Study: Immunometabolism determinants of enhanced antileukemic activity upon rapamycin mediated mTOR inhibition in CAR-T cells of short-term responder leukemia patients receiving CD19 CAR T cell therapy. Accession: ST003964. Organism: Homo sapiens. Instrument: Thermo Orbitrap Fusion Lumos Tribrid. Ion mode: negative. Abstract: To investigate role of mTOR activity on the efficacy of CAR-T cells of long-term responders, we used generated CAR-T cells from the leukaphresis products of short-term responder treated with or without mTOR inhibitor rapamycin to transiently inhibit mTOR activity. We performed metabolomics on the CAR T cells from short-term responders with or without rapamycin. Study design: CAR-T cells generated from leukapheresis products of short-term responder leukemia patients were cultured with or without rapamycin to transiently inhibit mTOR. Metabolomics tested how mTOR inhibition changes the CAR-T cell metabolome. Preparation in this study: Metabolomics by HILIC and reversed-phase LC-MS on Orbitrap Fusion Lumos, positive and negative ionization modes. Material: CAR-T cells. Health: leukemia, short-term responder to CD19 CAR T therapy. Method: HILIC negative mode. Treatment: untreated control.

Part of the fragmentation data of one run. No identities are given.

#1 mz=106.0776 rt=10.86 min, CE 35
44.9979[252], 45.9931[122], 46.0012[140], 48.9455[11], 58.0349[10], 59.0136[36], 60.0169[36], 86.0512[18], 88.0669[13], 106.0773[1000]

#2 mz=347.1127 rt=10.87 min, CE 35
88.0668[106], 106.0773[134], 146.0698[110], 151.0704[456], 173.0523[1000], 347.1121[33]

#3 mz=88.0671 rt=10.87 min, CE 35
41.9982[129], 44.9979[40], 86.0511[1000], 88.0667[537]

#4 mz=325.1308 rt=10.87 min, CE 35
88.0668[91], 106.0773[124], 146.0698[105], 151.0704[225], 173.0523[1000]

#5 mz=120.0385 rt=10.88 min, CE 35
59.0136[1000], 60.0169[996], 76.0481[247], 120.0378[23]

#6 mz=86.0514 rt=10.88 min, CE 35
40.0064[76], 44.9979[75], 53.9725[27], 64.9809[28], 86.0510[1000]

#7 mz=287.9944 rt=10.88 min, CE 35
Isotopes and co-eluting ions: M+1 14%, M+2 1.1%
59.0135[1000], 143.9516[39], 203.9726[26]

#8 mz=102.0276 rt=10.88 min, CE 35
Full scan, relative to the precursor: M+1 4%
41.9982[1000], 59.0136[62]

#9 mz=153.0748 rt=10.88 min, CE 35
66.0104[25], 70.0751[29], 86.0511[348], 88.0668[1000], 90.0710[316], 106.0773[474], 108.0815[353], 109.9213[27], 153.0747[123]

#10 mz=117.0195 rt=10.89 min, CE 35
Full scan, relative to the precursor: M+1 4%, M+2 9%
59.0136[1000]

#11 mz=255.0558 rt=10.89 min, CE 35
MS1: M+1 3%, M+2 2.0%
104.0617[55], 106.0773[123], 144.0542[23], 146.0699[221], 173.0525[1000]

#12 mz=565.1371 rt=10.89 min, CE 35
146.0700[36], 173.0525[899], 369.0938[1000], 565.1351[51]

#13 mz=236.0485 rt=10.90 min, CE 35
61.9881[1000], 79.9571[34], 88.0668[63], 106.0773[61], 151.0704[72]

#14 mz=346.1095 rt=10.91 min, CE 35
88.0668[107], 106.0773[132], 146.0698[123], 150.0671[61], 151.0704[479], 172.0490[146], 173.0523[1000]

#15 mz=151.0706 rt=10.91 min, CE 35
86.0512[359], 88.0668[1000], 106.0774[660], 151.0707[98]

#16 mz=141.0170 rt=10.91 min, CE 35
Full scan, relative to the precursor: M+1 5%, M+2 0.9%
59.0136[1000]

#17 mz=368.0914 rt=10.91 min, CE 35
106.0774[39], 146.0699[115], 172.0492[117], 173.0524[1000]

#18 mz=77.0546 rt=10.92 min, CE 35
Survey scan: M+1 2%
59.0136[1000], 77.0544[140]

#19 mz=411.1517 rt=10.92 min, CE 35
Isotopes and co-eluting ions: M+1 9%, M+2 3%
79.9571[62], 151.0704[108], 237.0910[1000], 238.0942[35]

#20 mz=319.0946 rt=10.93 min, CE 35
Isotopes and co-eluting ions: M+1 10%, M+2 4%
79.9571[324], 106.9805[39], 237.0911[1000]

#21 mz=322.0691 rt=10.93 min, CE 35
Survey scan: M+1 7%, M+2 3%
61.9881[724], 79.9571[373], 106.9806[55], 207.0806[22], 237.0912[1000], 322.0690[69]

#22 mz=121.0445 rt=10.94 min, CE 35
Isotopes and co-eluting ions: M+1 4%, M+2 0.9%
59.0136[111], 61.0178[95], 77.0544[1000], 102.0273[46], 121.0441[102]

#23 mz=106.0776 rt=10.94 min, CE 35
44.9979[761], 45.9931[387], 46.0012[391], 51.9833[26], 59.0136[109], 60.0169[137], 82.9633[29], 86.0512[38], 90.0476[28], 106.0773[1000]

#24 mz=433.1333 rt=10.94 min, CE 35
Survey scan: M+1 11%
79.9571[39], 173.0522[268], 237.0909[1000], 238.0941[29], 433.1332[58]

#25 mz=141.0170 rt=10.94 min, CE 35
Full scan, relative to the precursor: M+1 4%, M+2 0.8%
41.9982[44], 59.0135[1000], 60.0169[961]

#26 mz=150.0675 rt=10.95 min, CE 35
85.0477[356], 86.0511[85], 87.0633[1000], 88.0667[223], 105.0739[654], 106.0772[137], 150.0670[107]

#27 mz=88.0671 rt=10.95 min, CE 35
41.9982[603], 44.9979[216], 86.0511[1000], 88.0668[499]

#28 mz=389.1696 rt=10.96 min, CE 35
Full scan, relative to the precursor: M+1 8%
79.9571[159], 237.0910[1000], 238.0942[49]

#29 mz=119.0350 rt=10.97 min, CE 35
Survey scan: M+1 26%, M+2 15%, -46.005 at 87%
59.0136[1000]

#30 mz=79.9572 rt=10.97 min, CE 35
44.5284[232], 45.6678[228], 47.9855[204], 50.0967[209], 53.6675[204], 55.1220[214], 62.6561[208], 66.5645[236], 79.9571[1000]

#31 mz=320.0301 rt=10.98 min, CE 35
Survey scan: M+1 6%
54.9687[21], 59.0138[50], 74.0237[36], 79.9572[459], 80.9651[32], 83.9307[31], 104.0620[34], 106.9807[62], 141.9911[30], 143.9521[109], 173.0050[42], 189.0003[94], 203.9726[31], 217.9974[29], 231.0105[49], 233.0269[86], 236.0093[44], 237.0918[316], 238.0949[1000], 239.0874[44], 260.0092[87], 270.7762[29], 320.0312[43]

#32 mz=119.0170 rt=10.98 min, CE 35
59.0136[1000]

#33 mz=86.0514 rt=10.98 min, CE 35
40.0064[524], 40.0297[272], 44.9979[1000], 56.0852[216], 67.0600[250], 68.9754[199], 86.0511[645]

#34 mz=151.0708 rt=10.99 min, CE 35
86.0512[350], 88.0668[1000], 106.0774[640], 151.0706[100]

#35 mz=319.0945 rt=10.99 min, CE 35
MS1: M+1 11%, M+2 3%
59.0136[34], 61.9883[22], 79.9571[454], 80.9566[25], 80.9649[29], 106.9807[46], 143.9520[24], 189.0002[38], 231.0100[22], 237.0916[286], 238.0947[1000], 239.0872[58], 260.0086[40]

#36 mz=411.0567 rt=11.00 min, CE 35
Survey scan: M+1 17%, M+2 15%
79.9571[71], 151.0704[27], 237.0910[1000], 238.0943[33]

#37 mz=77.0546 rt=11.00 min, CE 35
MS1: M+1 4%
59.0136[1000]

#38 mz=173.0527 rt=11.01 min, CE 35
59.0136[27], 68.9955[30], 76.9698[430], 94.9804[91], 106.0772[37], 146.0698[46], 154.9472[1000], 173.0525[53]

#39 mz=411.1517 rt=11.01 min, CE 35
79.9571[58], 151.0704[26], 237.0910[1000], 238.0943[35]

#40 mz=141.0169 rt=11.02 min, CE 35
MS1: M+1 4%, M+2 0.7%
59.0136[1000]

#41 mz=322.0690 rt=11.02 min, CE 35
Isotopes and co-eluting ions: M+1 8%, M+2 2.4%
61.9881[722], 79.9571[307], 106.9805[36], 237.0911[1000], 322.0688[40]

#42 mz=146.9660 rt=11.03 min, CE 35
61.9881[1000]

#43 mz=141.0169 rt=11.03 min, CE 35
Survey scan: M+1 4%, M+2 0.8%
41.9982[34], 59.0136[1000], 60.0169[965]

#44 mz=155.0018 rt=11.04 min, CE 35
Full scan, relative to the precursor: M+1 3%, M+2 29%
59.0136[1000]

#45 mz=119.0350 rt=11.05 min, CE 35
59.0136[1000]

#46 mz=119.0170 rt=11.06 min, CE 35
59.0136[1000]

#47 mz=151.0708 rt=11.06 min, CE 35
59.0135[47], 86.0511[358], 88.0667[1000], 106.0773[592], 151.0704[97]

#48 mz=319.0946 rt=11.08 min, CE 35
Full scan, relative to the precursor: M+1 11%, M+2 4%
59.0136[25], 72.9928[32], 79.9571[310], 106.9805[42], 237.0911[1000]

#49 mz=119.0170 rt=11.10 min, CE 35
59.0136[1000], 60.0169[106], 61.0178[878], 77.0543[366]

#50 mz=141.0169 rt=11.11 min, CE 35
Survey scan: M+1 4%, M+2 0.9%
59.0136[1000]

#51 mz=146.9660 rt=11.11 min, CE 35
61.9881[1000]
